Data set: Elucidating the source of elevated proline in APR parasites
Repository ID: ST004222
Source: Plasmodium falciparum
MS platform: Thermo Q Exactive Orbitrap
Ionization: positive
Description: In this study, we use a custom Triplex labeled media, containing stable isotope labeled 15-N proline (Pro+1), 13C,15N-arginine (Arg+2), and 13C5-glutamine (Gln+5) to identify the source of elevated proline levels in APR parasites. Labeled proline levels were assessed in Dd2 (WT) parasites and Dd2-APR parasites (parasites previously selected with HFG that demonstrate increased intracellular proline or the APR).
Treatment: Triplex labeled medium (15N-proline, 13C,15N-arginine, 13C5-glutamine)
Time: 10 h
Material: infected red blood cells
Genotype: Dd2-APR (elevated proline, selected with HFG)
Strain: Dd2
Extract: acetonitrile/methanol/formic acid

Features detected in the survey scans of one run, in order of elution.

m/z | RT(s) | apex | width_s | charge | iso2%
131.975 | 477 | 1.9e5 | 2 | - | -
468.346 | 477 | 6.0e5 | 4 | 1 | -
537.144 | 477 | 4.6e5 | 4 | - | -
181.989 | 477 | 2.2e5 | 2 | - | -
277.014 | 477 | 1.9e5 | 7 | - | -
568.173 | 477 | 1.7e5 | 4 | - | -
383.383 | 477 | 2.8e5 | 3 | - | -
471.204 | 477 | 2.5e5 | 2 | - | -
140.962 | 477 | 2.1e5 | 1 | - | -
284.074 | 478 | 3.6e5 | 9 | - | -
276.943 | 478 | 2.5e5 | 4 | - | -
232.155 | 478 | 2.4e5 | 3 | - | -
114.092 | 478 | 2.0e5 | 19 | - | -
382.380 | 478 | 8.2e5 | 4 | - | -
283.144 | 478 | 2.6e5 | 6 | - | -
277.185 | 478 | 2.4e5 | 4 | - | -
477.481 | 478 | 1.7e5 | 2 | - | -
287.889 | 479 | 8.4e5 | 1 | - | -
98.512 | 479 | 8.0e5 | 4 | - | -
134.045 | 479 | 5.2e5 | 7 | - | -
121.966 | 479 | 3.7e5 | 1 | - | -
143.959 | 479 | 3.6e5 | 3 | - | -
172.957 | 479 | 2.8e5 | 1 | - | -
248.212 | 479 | 2.8e5 | 5 | - | -
103.956 | 479 | 2.7e5 | 2 | - | -
111.020 | 479 | 2.4e5 | 2 | - | -
277.113 | 479 | 1.8e5 | 6 | - | -
239.007 | 479 | 1.3e6 | 3 | - | -
543.152 | 479 | 3.9e5 | 7 | - | -
83.060 | 479 | 3.8e5 | 79 | - | -
200.129 | 479 | 3.0e5 | 3 | - | -
261.040 | 479 | 2.4e5 | 3 | - | -
284.164 | 479 | 1.9e5 | 3 | - | -
491.179 | 479 | 1.7e5 | 3 | - | -
253.080 | 479 | 4.5e5 | 4 | - | -
276.940 | 479 | 2.3e5 | 4 | - | -
239.206 | 479 | 1.2e6 | 2 | - | -
230.114 | 479 | 7.4e5 | 4 | - | -
638.352 | 480 | 2.9e5 | 6 | - | -
246.145 | 480 | 2.0e5 | 3 | - | -
285.066 | 480 | 1.8e5 | 4 | - | -
385.176 | 480 | 1.0e6 | 3 | 1 | -
390.193 | 480 | 9.2e5 | 3 | 1 | -
239.083 | 480 | 2.0e5 | 3 | - | -
77.038 | 480 | 3.4e5 | 1 | - | -
101.071 | 480 | 2.3e5 | 4 | - | -
277.180 | 480 | 2.1e5 | 6 | - | -
134.064 | 480 | 1.9e5 | 3 | - | -
356.364 | 481 | 4.8e5 | 5 | - | -
119.075 | 481 | 4.4e5 | 1 | - | -
84.044 | 481 | 3.4e5 | 4 | - | -
88.058 | 481 | 2.5e5 | 4 | - | -
105.085 | 481 | 1.8e5 | 2 | - | -
117.074 | 481 | 7.4e5 | 1 | - | -
77.038 | 481 | 3.2e5 | 5 | - | -
454.330 | 481 | 2.2e5 | 4 | 1 | -
174.076 | 481 | 5.4e5 | 5 | - | -
403.030 | 481 | 3.7e5 | 8 | - | -
116.074 | 481 | 2.9e5 | 3 | - | -
191.041 | 481 | 2.0e5 | 4 | - | -
268.070 | 481 | 2.0e5 | 4 | - | -
355.166 | 482 | 1.1e6 | 5 | - | -
239.011 | 482 | 6.2e5 | 1 | - | -
196.058 | 482 | 2.3e5 | 4 | - | -
190.049 | 482 | 1.9e5 | 5 | - | -
277.078 | 482 | 1.7e5 | 3 | - | -
169.059 | 482 | 4.7e5 | 5 | - | -
267.095 | 482 | 3.5e5 | 4 | - | -
239.063 | 482 | 3.0e5 | 1 | - | -
505.195 | 482 | 2.2e5 | 4 | - | -
660.334 | 482 | 2.0e5 | 4 | - | -
193.930 | 482 | 1.8e5 | 4 | - | -
316.151 | 483 | 2.1e5 | 2 | - | -
142.948 | 483 | 6.5e5 | 4 | - | -
70.065 | 483 | 5.7e5 | 2 | - | -
288.254 | 483 | 1.9e5 | 4 | - | -
162.035 | 484 | 4.1e5 | 4 | - | -
160.035 | 484 | 2.6e5 | 4 | - | -
76.076 | 484 | 2.8e5 | 7 | - | -
70.065 | 484 | 5.3e5 | 4 | - | -
219.134 | 484 | 1.7e5 | 4 | - | -
192.124 | 485 | 8.7e5 | 4 | 1 | -
118.084 | 485 | 2.6e5 | 2 | - | -
116.038 | 485 | 2.1e5 | 2 | - | -
262.907 | 486 | 4.7e5 | 27 | - | -
249.174 | 486 | 1.8e5 | 8 | - | -
117.074 | 487 | 6.9e5 | 3 | - | -
206.141 | 487 | 3.2e5 | 10 | - | -
180.904 | 487 | 2.3e5 | 16 | - | -
223.112 | 487 | 1.1e6 | 4 | - | -
303.884 | 487 | 2.3e5 | 3 | - | -
245.094 | 488 | 5.0e5 | 3 | 1 | -
248.164 | 488 | 3.8e5 | 10 | - | -
261.068 | 488 | 3.8e5 | 3 | 1 | -
186.113 | 488 | 6.4e5 | 5 | 1 | -
274.238 | 489 | 1.9e5 | 2 | 2 | -
425.207 | 490 | 1.8e5 | 3 | 1 | -
230.114 | 490 | 1.9e5 | 4 | - | -
382.867 | 490 | 2.9e5 | 14 | - | -
142.948 | 491 | 9.1e5 | 9 | - | -
